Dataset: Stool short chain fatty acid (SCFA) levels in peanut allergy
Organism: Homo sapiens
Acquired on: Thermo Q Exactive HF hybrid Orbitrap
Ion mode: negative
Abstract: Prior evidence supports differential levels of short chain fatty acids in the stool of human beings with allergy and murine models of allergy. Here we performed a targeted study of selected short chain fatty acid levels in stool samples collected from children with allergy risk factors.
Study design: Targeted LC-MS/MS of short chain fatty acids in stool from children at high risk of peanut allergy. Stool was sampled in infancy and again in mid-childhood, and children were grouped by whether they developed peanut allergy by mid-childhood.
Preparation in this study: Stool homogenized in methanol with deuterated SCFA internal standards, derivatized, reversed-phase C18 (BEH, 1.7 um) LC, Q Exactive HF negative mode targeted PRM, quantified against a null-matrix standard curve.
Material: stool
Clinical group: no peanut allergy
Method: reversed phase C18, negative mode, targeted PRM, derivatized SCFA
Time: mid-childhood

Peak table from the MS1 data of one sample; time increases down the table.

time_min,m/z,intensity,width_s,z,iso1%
6.53,294.985,4.3e3,11,-,-
6.53,391.087,1.1e4,3,-,-
6.53,323.100,9.1e3,3,-,-
6.53,277.094,6.2e3,3,-,-
6.54,380.056,2.3e4,3,1,17
6.54,356.888,4.6e3,31,-,-
6.55,225.061,3.9e3,13,-,-
6.55,367.906,4.5e3,35,-,-
6.55,206.057,2.5e4,3,-,-
6.55,412.097,1.6e4,3,-,-
6.55,354.106,4.6e3,3,-,-
6.55,219.950,3.8e3,3,-,-
6.56,298.104,2.3e4,3,-,-
6.56,405.103,1.9e4,3,-,-
6.56,266.078,1.2e4,4,-,-
6.56,363.869,6.0e3,51,-,-
6.56,334.081,5.3e3,2,-,-
6.56,388.001,4.2e3,3,-,-
6.56,194.988,4.7e3,12,-,-
6.57,344.110,1.1e4,3,-,-
6.57,179.034,8.8e3,4,-,-
6.57,257.103,8.5e3,25,-,-
6.57,365.889,4.3e3,5,-,-
6.57,392.071,5.4e3,3,-,-
6.57,300.084,4.0e3,4,-,-
6.58,278.078,7.1e3,3,-,-
6.58,317.074,6.8e3,3,-,-
6.58,254.078,2.6e4,5,-,-
6.58,290.055,7.0e3,5,-,-
6.58,210.983,4.7e3,18,-,-
6.58,336.041,4.1e3,3,-,-
6.58,189.888,4.1e3,7,-,-
6.58,219.931,4.0e3,3,-,-
6.58,321.912,3.9e3,5,-,-
6.59,388.136,6.2e3,3,-,-
6.59,294.073,4.3e3,3,-,-
6.59,180.813,4.1e3,2,-,-
6.59,368.071,2.7e4,5,1,12
6.59,445.190,5.0e3,2,-,-
6.59,377.857,4.4e3,5,-,-
6.59,284.925,4.1e3,23,-,-
6.59,244.888,4.0e3,19,-,-
6.59,385.874,3.8e3,4,-,-
6.59,342.131,6.7e3,3,-,-
6.59,172.936,4.2e3,8,-,-
6.59,325.906,4.0e3,4,-,-
6.59,377.844,3.9e3,6,-,-
6.60,250.083,5.8e3,3,-,-
6.60,456.124,4.3e3,2,-,-
6.60,359.853,4.3e3,22,-,-
6.60,409.137,4.7e3,2,-,-
6.61,316.887,3.9e3,15,-,-
6.61,342.094,6.7e3,3,-,-
6.62,238.083,1.6e4,3,-,-
6.62,436.877,6.6e3,64,-,-
6.62,277.067,4.2e3,8,-,-
6.62,240.903,4.0e3,2,-,-
6.62,195.066,4.3e3,3,-,-
6.62,352.076,3.9e3,1,-,-
6.63,337.115,2.3e4,3,-,-
6.63,265.851,8.0e3,65,-,-
6.63,369.906,7.5e3,65,-,-
6.63,211.097,6.8e3,63,-,-
6.63,451.108,6.1e3,3,-,-
6.63,224.913,3.9e3,14,-,-
6.63,171.831,4.4e3,19,-,-
6.63,237.907,4.3e3,15,-,-
6.64,181.917,4.7e3,10,-,-
6.64,282.110,4.4e3,3,-,-
6.64,384.081,8.6e3,4,-,-
6.64,208.960,3.9e3,22,-,-
6.65,379.090,1.1e4,3,-,-
6.65,280.094,2.9e4,3,1,11
6.65,352.071,1.0e4,3,-,-
6.65,354.068,4.0e3,2,-,-
6.66,157.872,8.3e3,4,-,-
6.66,212.020,5.3e3,29,-,-
6.66,264.909,4.3e3,13,-,-
6.66,164.928,4.1e3,2,-,-
6.67,252.099,1.2e4,4,-,-
6.67,366.092,4.4e3,1,-,-
6.67,211.046,4.3e3,2,-,-
6.67,160.982,3.9e3,4,-,-
6.67,302.078,7.7e3,3,-,-
6.68,309.963,5.8e3,3,-,-
6.68,180.812,4.2e3,20,-,-
6.68,271.119,4.0e3,9,-,-
6.68,402.117,1.3e4,3,-,-
6.68,252.062,1.2e4,4,-,-
6.68,235.863,7.9e3,2,-,-
6.68,174.915,5.2e3,2,-,-
6.69,386.231,2.9e4,3,1,19
6.69,422.208,9.7e3,3,-,-
6.69,282.073,7.5e3,3,-,-
6.69,499.216,4.8e3,3,-,-
6.69,449.227,1.5e4,3,1,21
6.69,164.928,7.7e3,1,-,-
6.69,296.089,5.9e3,13,-,-
6.69,181.016,5.2e3,4,-,-
6.69,385.223,4.6e3,2,-,-
6.69,266.115,4.5e3,3,-,-
6.70,398.084,5.4e3,3,-,-
6.70,352.079,1.3e4,3,-,-
6.70,466.071,8.6e3,3,-,-
6.70,191.931,4.5e3,18,-,-
6.71,167.836,1.2e4,48,-,-
6.71,294.121,4.6e3,3,-,-
6.71,473.154,1.1e4,2,-,-
6.71,342.094,6.5e3,3,-,-
6.71,344.110,4.9e3,2,-,-
6.71,268.907,3.9e3,15,-,-
6.72,298.104,1.5e4,3,-,-
6.72,280.057,6.6e3,3,-,-
6.72,492.805,4.1e3,5,-,-
6.72,236.759,4.0e3,6,-,-
6.72,412.097,1.1e4,2,-,-
6.72,163.896,7.2e3,53,-,-
6.72,180.923,5.3e3,19,-,-
6.72,215.092,4.2e3,23,-,-
6.73,442.894,1.1e4,68,-,-
6.73,181.015,4.9e3,4,-,-
6.73,189.888,3.9e3,5,-,-
6.74,331.090,2.1e4,3,-,-
6.74,178.061,1.9e4,3,-,-
6.74,196.946,1.6e4,28,-,-
6.74,238.047,1.2e4,4,-,-
6.74,186.887,4.2e3,28,-,-
6.74,341.906,4.0e3,9,-,-
6.74,377.194,7.1e3,2,-,-
6.74,320.089,5.8e3,3,-,-
6.74,220.072,5.7e3,2,-,-
6.74,295.882,4.4e3,30,-,-
6.74,319.888,4.4e3,9,-,-
6.75,302.090,1.2e4,2,-,-
6.75,365.889,7.1e3,3,-,-
6.75,249.032,5.7e3,4,-,-
6.75,491.187,4.7e3,3,-,-
6.75,197.081,4.0e3,27,-,-
6.75,368.890,1.2e4,77,-,-
6.75,243.124,6.9e3,27,-,-
6.75,267.887,4.5e3,19,-,-
6.76,416.082,7.8e3,3,-,-
6.76,199.097,7.7e3,45,-,-
6.76,420.860,3.8e3,5,-,-
6.76,301.934,4.0e3,12,-,-
6.77,154.014,1.0e4,4,-,-
6.77,442.129,1.0e4,3,-,-
6.77,180.813,3.9e3,2,-,-
6.77,329.103,3.8e3,1,-,-
6.77,406.123,1.0e4,3,-,-
6.77,323.909,5.8e3,64,-,-
6.77,258.038,4.4e3,3,-,-
6.78,330.899,1.1e4,67,-,-
6.78,429.859,7.5e3,57,-,-
6.78,237.907,3.8e3,6,-,-
6.78,355.126,5.0e3,2,-,-
6.78,261.892,4.1e3,6,-,-
6.79,319.105,9.3e3,3,-,-
6.79,329.838,6.5e3,65,-,-
6.79,345.124,1.2e4,5,-,-
6.79,174.001,5.0e3,38,-,-
6.79,381.017,4.8e3,4,-,-
6.80,350.116,7.8e3,5,-,-
6.80,379.019,6.4e3,5,-,-
6.80,222.906,4.3e3,6,-,-
6.80,320.102,4.3e3,3,-,-
6.81,318.105,1.0e4,5,-,-
6.81,228.903,8.8e3,65,-,-
6.81,207.051,5.3e3,8,-,-
6.81,375.844,5.0e3,14,-,-
6.81,154.897,4.6e3,46,-,-
6.81,172.936,4.3e3,6,-,-
6.81,218.934,4.3e3,38,-,-
6.81,487.170,8.9e3,3,-,-
6.81,335.100,5.8e3,3,-,-
6.81,377.844,4.3e3,11,-,-
6.81,360.139,1.5e4,3,-,-
6.81,402.117,5.7e3,3,-,-
6.81,462.879,4.7e3,33,-,-
6.82,189.920,4.8e3,47,-,-
6.82,350.080,1.8e4,3,-,-
6.82,327.921,8.5e3,64,-,-
6.82,377.867,5.0e3,8,-,-
6.82,171.102,4.7e3,15,-,-
6.83,236.087,2.3e4,3,-,-
6.83,357.121,9.9e3,3,-,-
6.83,191.931,4.0e3,6,-,-
6.84,282.092,1.7e4,3,-,-
6.84,183.912,5.4e3,13,-,-
6.84,299.082,4.3e3,2,-,-
6.84,366.055,4.1e3,2,-,-
6.85,165.030,9.8e3,3,-,-
6.85,171.019,4.3e3,3,-,-
6.85,320.050,9.5e3,4,-,-
6.85,356.137,6.5e3,2,-,-
6.85,327.859,4.3e3,12,-,-
6.85,181.917,4.0e3,7,-,-
6.86,233.068,1.1e4,3,-,-
6.86,279.073,6.5e3,2,-,-
6.86,181.015,5.3e3,7,-,-
